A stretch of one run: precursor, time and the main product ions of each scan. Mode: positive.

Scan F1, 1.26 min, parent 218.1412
m/z  相対強度 %
208.075  10
201.111  5
194.797  4
190.962  8
189.012  6
185.117  5
184.109  6
183.101  100
183.034  5
181.117  8
167.112  7
165.091  11
159.943  6
155.018  6
151.084  9
149.093  6
141.067  5
140.988  10
139.112  5
137.095  10
128.983  7
127.074  7
125.059  14
113.053  5
112.078  8
99.043  12
95.084  6
95.046  6
88.043  6
85.067  6
84.053  6

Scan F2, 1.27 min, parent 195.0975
m/z  相対強度 %
195.100  100
181.063  16
179.065  17
177.114  7
176.051  9
175.080  8
175.054  7
173.916  8
173.010  7
172.986  8
172.117  7
171.094  7
170.973  8
167.067  9
166.023  7
161.803  8
161.015  8
159.081  6
156.045  8
154.996  8
153.089  12
151.038  12
150.032  8
148.061  7
139.073  8
139.003  8
135.042  16
133.093  10
132.053  6
126.053  11
125.057  10
111.078  7
109.957  6
109.025  10
101.071  8
89.063  18

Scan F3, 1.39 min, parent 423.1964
m/z  相対強度 %
421.296  2
415.666  3
381.074  2
369.165  2
341.110  3
325.086  2
312.075  2
303.074  5
295.080  2
294.095  2
292.091  7
291.085  17
281.844  2
273.079  2
267.097  3
265.151  3
246.072  3
229.118  2
226.108  3
225.109  36
225.074  4
224.099  5
223.094  100
218.132  3
207.092  4
185.119  2
181.087  6
147.042  4
146.104  2
144.082  2
140.039  3
139.037  14
137.059  2
124.077  2
123.045  8
110.058  3

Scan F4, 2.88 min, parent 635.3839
m/z  相対強度 %
635.391  100
591.360  10
543.259  10
494.894  7
440.154  13
437.253  7
437.227  9
422.100  8
393.174  8
381.185  8
379.212  8
367.172  10
353.206  23
352.175  8
351.177  14
347.159  11
335.185  8
321.165  9
319.088  10
312.661  8
309.168  29
308.153  13
307.153  13
305.125  14
291.088  8
245.077  9
221.139  14
219.066  9
211.112  8
184.079  9
181.051  11
179.102  11
177.113  61
167.027  8
133.084  62
89.059  48

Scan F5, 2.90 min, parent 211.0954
m/z  相対強度 %
211.093  100
209.094  4
205.006  4
195.117  7
193.094  3
193.043  4
191.073  4
183.078  3
180.059  4
178.063  4
177.050  4
175.149  3
173.093  4
170.055  4
167.059  3
155.091  4
154.096  5
153.068  4
151.100  3
150.066  4
144.092  4
135.114  4
133.100  5
129.090  3
125.064  4
121.064  9
119.087  4
116.969  3
107.089  12
102.045  4
97.071  6
93.066  3

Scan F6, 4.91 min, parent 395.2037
m/z  相対強度 %
393.263  6
393.227  6
393.131  58
378.108  3
367.141  3
366.138  18
365.137  100
364.091  5
362.114  3
361.102  6
349.105  10
347.136  4
347.089  6
336.086  4
335.090  15
333.108  6
331.057  3
320.084  3
319.093  3
318.087  3
317.084  7
307.091  4
305.068  3
303.096  3
303.059  6
291.107  3
279.067  3
276.073  4
260.079  3
201.172  3
192.079  3
191.067  6
176.046  3
169.075  3
153.089  3
147.043  5

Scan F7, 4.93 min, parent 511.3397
m/z  相対強度 %
511.338  100
509.332  6
509.297  6
508.272  5
495.294  3
490.282  3
467.362  5
407.711  3
397.194  4
393.268  3
372.213  3
359.179  4
355.214  5
351.209  3
343.230  4
295.678  5
289.182  3
281.140  3
264.165  4
249.193  3
217.121  3
211.171  3
205.122  3
202.046  3
201.077  4
195.105  4
193.158  6
184.096  4
184.063  4
170.118  3
151.115  4
148.077  6
147.118  7
125.096  4
107.083  4
99.092  3

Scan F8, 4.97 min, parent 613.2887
m/z  相対強度 %
611.401  19
611.305  100
598.313  19
597.327  16
592.346  15
559.350  15
454.187  20
453.182  19
437.222  20
427.238  16
426.181  17
425.180  26
423.201  17
340.254  16
301.099  17
283.146  13
267.091  19
263.077  27
246.142  17
245.070  27
239.127  14
228.130  12
227.129  26
227.058  14
217.076  14
213.117  18
191.127  13
189.113  12
177.110  14
173.117  13
171.099  13
163.108  13
147.116  12
133.085  13
89.062  21
87.043  13

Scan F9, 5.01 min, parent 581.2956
m/z  相対強度 %
581.292  100
579.359  43
579.292  12
578.352  26
565.333  11
562.304  8
543.695  8
543.370  9
543.326  8
528.569  8
519.300  11
498.413  9
407.203  13
401.224  8
375.180  14
363.208  9
359.215  10
357.167  8
353.231  8
315.160  8
309.192  7
297.180  8
283.113  11
261.150  7
253.128  8
232.183  10
221.145  8
219.098  8
217.129  9
199.126  8
193.084  8
178.117  8
173.111  9
165.087  8
133.085  9
99.079  8

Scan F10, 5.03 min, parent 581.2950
m/z  相対強度 %
581.296  100
579.348  37
579.319  50
578.335  17
538.806  6
511.246  6
455.273  6
423.194  8
397.310  7
397.228  6
393.190  6
380.207  7
376.108  7
366.231  6
365.717  6
364.163  6
352.711  9
313.010  6
293.209  11
261.220  7
251.115  9
227.128  11
220.129  6
218.130  6
190.127  9
177.131  11
175.113  5
171.105  7
164.112  7
158.089  9
153.096  7
145.105  6
139.080  5
135.042  6
99.080  5
89.056  6

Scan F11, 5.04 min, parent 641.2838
m/z  相対強度 %
641.285  100
639.335  43
638.390  6
638.333  13
637.383  6
625.328  6
621.348  5
589.334  6
471.193  15
469.238  6
455.224  13
454.185  23
453.181  32
451.248  6
437.221  6
427.243  5
407.255  7
401.218  6
383.203  8
369.250  5
337.232  8
321.173  6
301.092  10
263.077  21
246.074  5
245.069  22
227.130  14
227.058  19
225.072  8
209.050  5
171.101  9
144.077  7
133.090  10
125.099  6
87.044  10
80.051  9

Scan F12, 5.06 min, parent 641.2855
m/z  相対強度 %
641.283  100
639.341  21
639.284  9
638.431  5
623.368  6
613.378  5
607.322  7
487.278  8
471.195  15
469.248  8
455.227  9
455.180  8
453.186  52
419.250  6
401.215  5
398.221  6
329.210  5
321.159  5
301.096  11
263.079  20
245.073  35
239.128  7
235.155  5
227.127  41
227.062  30
213.114  13
209.050  12
199.125  7
184.071  7
177.103  5
165.083  5
133.091  8
125.099  11
119.085  11
101.051  6
97.117  5

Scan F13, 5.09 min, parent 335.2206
m/z  相対強度 %
333.221  100
317.230  62
316.065  59
315.198  76
311.105  57
302.177  57
290.160  65
289.166  51
271.203  51
234.212  62
220.057  57
207.096  70
205.121  51
205.057  51
204.092  54
201.039  51
199.033  70
195.094  49
193.162  70
193.125  49
190.169  57
185.053  57
180.075  89
175.112  65
170.995  65
163.137  73
163.075  49
159.114  70
155.001  73
153.024  73
146.097  54
145.065  62
123.074  100
111.080  68
107.086  97
77.036  49

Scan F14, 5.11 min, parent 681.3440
m/z  相対強度 %
681.345  100
679.462  67
679.338  19
678.649  6
678.385  8
678.339  7
668.084  4
665.353  8
661.387  4
625.348  4
528.550  4
493.234  6
415.211  6
397.255  4
355.191  6
340.745  4
337.218  4
316.292  4
280.066  4
274.142  4
271.195  4
269.108  4
253.127  4
249.147  5
227.131  7
227.105  4
217.121  5
207.140  4
204.090  4
203.128  4
184.075  9
155.105  5
153.102  6
133.084  8
125.095  4
109.111  4

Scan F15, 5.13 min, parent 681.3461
m/z  相対強度 %
681.348  100
679.459  91
679.362  32
678.388  11
678.329  8
678.189  7
667.390  5
645.296  6
574.291  5
494.237  6
493.240  9
455.192  7
433.236  6
426.685  6
398.250  6
367.223  5
277.092  5
267.108  6
263.153  8
255.117  6
249.116  7
222.138  8
213.124  7
200.109  6
184.073  28
181.213  6
177.109  7
173.120  6
163.111  6
158.112  7
153.104  5
147.080  7
133.085  16
99.078  8
89.056  10
87.043  8

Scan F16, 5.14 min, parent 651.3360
m/z  相対強度 %
651.329  100
649.406  30
649.358  50
649.304  31
648.406  31
648.362  14
648.321  14
635.358  13
567.330  11
500.785  12
486.336  14
485.331  13
475.244  11
467.319  12
449.269  15
427.276  11
409.216  17
383.245  12
361.216  12
336.220  11
279.182  14
272.204  11
268.109  12
237.183  11
233.113  12
215.145  11
205.136  12
200.081  11
184.073  33
180.103  13
177.083  11
135.081  15
133.085  46
123.075  11
103.075  12
99.045  13

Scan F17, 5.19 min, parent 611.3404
m/z  相対強度 %
611.336  100
609.339  48
608.397  10
608.331  17
595.316  11
579.316  12
573.818  8
529.815  8
455.229  9
423.231  16
409.223  13
404.911  10
365.269  9
354.284  10
323.125  8
311.204  8
310.156  8
279.124  8
271.071  11
263.085  10
253.153  8
251.166  15
245.071  8
243.143  12
239.127  12
238.790  8
229.054  8
228.138  9
227.129  14
201.170  8
189.096  10
187.110  11
133.099  15
125.095  17
124.077  10
89.060  17

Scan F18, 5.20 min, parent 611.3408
m/z  相対強度 %
611.337  100
609.317  40
608.697  8
608.356  17
608.306  16
607.117  7
597.350  17
595.380  8
595.317  11
582.328  9
567.356  9
491.059  8
439.277  8
429.360  8
423.233  8
411.716  8
408.203  9
377.210  9
308.183  7
298.226  8
289.187  8
265.150  7
256.164  8
254.137  7
245.069  8
239.134  8
227.126  10
223.122  10
209.152  8
173.116  7
149.093  11
115.079  8
111.119  8
109.058  7
97.099  11
89.059  15

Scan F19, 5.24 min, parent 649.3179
m/z  相対強度 %
649.321  100
647.411  16
647.347  18
646.380  7
646.333  13
636.597  5
487.315  6
466.256  6
465.113  6
463.279  6
462.307  5
461.210  10
436.285  7
423.198  7
409.271  5
379.172  5
357.217  5
352.169  6
335.237  5
333.201  10
319.186  5
309.175  5
285.152  5
263.085  7
261.144  5
227.129  5
223.093  6
221.027  5
210.119  5
205.128  5
184.071  14
133.086  8
123.041  5
121.041  5
116.084  4
89.061  8

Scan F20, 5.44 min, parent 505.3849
m/z  相対強度 %
505.388  100
503.319  60
503.268  14
502.348  10
495.773  8
487.294  10
485.309  12
471.361  8
467.332  6
454.339  7
453.341  16
453.256  7
368.278  5
354.200  7
351.327  28
350.316  100
348.179  9
347.177  6
342.914  7
327.226  9
282.281  8
263.078  6
257.054  7
251.141  7
226.102  10
225.099  33
192.139  5
187.115  6
185.135  7
167.093  5
161.109  6
156.077  8
117.094  7
97.069  6
88.074  6
87.045  7

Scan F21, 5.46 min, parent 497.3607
m/z  相対強度 %
497.362  100
495.289  6
491.777  4
489.576  5
488.323  7
481.332  4
479.327  4
477.308  6
460.392  5
460.198  4
459.298  6
455.230  5
453.261  5
412.241  4
401.685  4
387.155  5
366.147  6
365.998  4
352.185  4
343.180  5
335.255  4
300.147  4
299.159  5
287.207  6
267.185  5
215.200  4
199.170  9
185.140  4
184.064  4
177.119  5
153.112  5
125.089  5
121.044  5
109.076  4
97.065  7
79.055  4

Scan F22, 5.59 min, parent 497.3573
m/z  相対強度 %
497.358  100
495.347  6
495.313  9
495.267  9
481.366  4
479.329  10
475.267  4
475.202  6
432.262  4
411.257  4
407.157  4
383.218  3
366.142  4
323.234  4
295.244  3
283.280  7
282.270  10
277.187  3
261.173  3
252.201  4
227.201  5
225.161  7
225.107  4
221.119  3
201.110  5
200.106  10
194.130  4
189.155  5
181.085  3
177.129  3
160.089  4
159.078  3
157.113  3
142.097  3
121.103  4
105.068  5

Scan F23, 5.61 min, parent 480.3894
m/z  相対強度 %
480.392  100
478.412  15
478.340  3
478.277  4
477.405  3
477.311  6
477.246  3
463.353  3
435.222  4
423.180  3
421.748  4
420.214  3
399.304  3
385.667  3
351.327  3
350.319  36
349.417  3
348.293  3
344.203  4
315.157  3
295.015  3
282.283  12
281.300  11
249.163  5
240.284  3
225.159  3
211.063  3
201.092  6
200.101  12
187.095  3
179.146  3
141.105  3
135.111  3
125.093  5
123.116  3
109.107  3

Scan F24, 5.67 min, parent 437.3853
m/z  相対強度 %
437.385  100
435.368  5
435.301  3
422.351  2
421.358  4
373.198  2
340.283  2
326.322  2
325.320  8
293.214  1
246.187  1
237.161  1
226.124  2
200.143  2
191.141  2
189.163  3
189.105  1
187.147  2
177.159  2
161.130  2
158.100  2
157.098  18
155.105  1
154.091  1
151.110  2
147.119  3
142.087  2
139.085  2
137.130  2
135.122  3
123.121  1
123.077  1
119.083  1
113.069  2
109.099  2
81.068  2

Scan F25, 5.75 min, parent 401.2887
m/z  相対強度 %
401.288  100
399.303  6
384.320  2
324.689  2
324.186  3
323.261  1
284.285  2
283.283  11
282.280  66
187.140  1
159.115  2
119.083  2

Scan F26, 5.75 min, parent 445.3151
m/z  相対強度 %
445.315  100
443.344  2
443.310  3
443.273  3
443.223  4
442.188  5
438.201  4
437.188  6
429.268  2
427.290  4
426.258  2
424.186  4
420.182  2
419.180  15
402.176  2
401.169  11
397.324  2
395.304  2
383.153  2
356.201  2
291.016  2
289.159  4
247.172  2
247.135  2
231.111  2
223.142  2
222.972  2
203.186  3
201.142  5
197.136  2
187.140  2
157.081  2
145.100  2
142.084  3
99.042  2
81.069  2

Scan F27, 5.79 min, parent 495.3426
m/z  相対強度 %
495.346  100
493.323  7
458.703  4
438.340  7
428.435  4
424.169  4
420.215  4
420.180  5
419.187  8
401.163  9
387.152  4
378.296  4
366.153  4
339.287  7
331.223  4
306.226  4
299.165  4
297.212  4
287.197  5
282.280  6
259.087  4
227.130  5
221.115  5
204.081  4
171.109  4
167.037  4
159.128  4
156.074  8
140.106  5
135.121  4
135.102  4
113.072  4
109.101  7
85.069  4
83.083  4
81.071  4

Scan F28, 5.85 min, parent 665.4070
m/z  相対強度 %
665.404  58
663.437  18
663.388  23
662.922  12
662.429  10
662.363  6
646.441  6
645.401  8
579.790  7
494.287  7
454.335  14
453.336  36
426.341  7
425.330  7
409.358  9
409.308  6
408.331  7
397.261  6
395.285  6
370.239  6
367.265  10
359.220  12
316.249  6
267.279  7
219.178  7
201.164  6
195.053  6
193.125  6
187.150  9
178.052  16
177.054  100
173.130  7
165.087  7
148.120  7
145.028  9
133.089  10

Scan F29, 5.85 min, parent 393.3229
m/z  相対強度 %
393.322  100
390.347  3
378.115  3
375.304  7
349.293  8
349.215  3
335.104  3
333.100  3
324.155  3
321.324  3
297.239  3
296.155  3
281.302  7
279.125  3
267.080  3
261.091  3
239.184  3
238.250  3
213.075  3
209.106  3
209.076  3
196.096  3
187.032  3
183.042  3
173.127  3
167.102  3
165.090  3
155.083  3
153.077  4
143.091  3
135.115  3
131.088  7
121.064  3
115.051  3
99.081  4
93.061  3

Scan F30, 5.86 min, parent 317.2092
m/z  相対強度 %
317.206  100
315.224  6
315.197  14
308.682  13
307.251  10
304.210  11
301.210  8
300.171  12
298.275  8
290.245  7
289.152  8
289.115  11
286.164  9
284.160  8
263.282  6
263.067  6
255.229  7
243.117  6
237.101  8
227.138  6
225.094  8
221.113  6
216.123  7
193.095  9
193.040  8
175.109  10
167.028  7
152.035  6
151.063  7
150.119  11
133.098  8
107.089  9
106.085  12
95.050  8
88.078  7
81.069  10
